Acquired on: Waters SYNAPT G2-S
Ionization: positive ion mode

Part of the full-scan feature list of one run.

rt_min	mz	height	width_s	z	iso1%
14.22	153.911	3.6e2	36	-	-
14.22	226.964	2.7e2	40	-	-
14.22	210.926	2.6e2	31	-	-
14.22	169.904	2.2e2	24	-	-
14.22	185.890	1.7e2	28	-	-
14.22	131.969	1.5e2	39	-	-
14.27	251.900	4.3e2	36	-	-
14.27	211.931	2.7e2	39	-	-
14.27	225.903	1.8e2	36	-	-
14.27	207.987	1.6e2	42	-	-
14.27	339.893	1.2e2	31	-	-
14.35	173.930	4.3e2	52	-	-
14.35	210.932	3.2e2	32	-	-
14.35	125.071	1.6e2	32	-	-
14.41	224.947	1.5e2	39	-	-
14.41	182.936	1.4e2	36	-	-
14.41	460.815	1.2e2	24	-	-
14.49	153.066	3.4e2	47	-	-
14.54	227.884	6.5e2	60	-	-
14.54	309.082	3.1e2	44	-	-
14.54	142.932	2.7e2	44	-	-
14.54	412.761	1.9e2	32	-	-
14.54	155.961	1.6e2	24	-	-
14.54	207.933	1.6e2	19	-	-
14.54	167.056	1.1e2	47	-	-
14.62	119.088	1.6e2	47	-	-
14.62	223.956	1.6e2	28	-	-
14.68	195.929	2.3e2	19	-	-
14.68	251.956	1.5e2	28	-	-
14.73	191.930	3.6e2	39	-	-
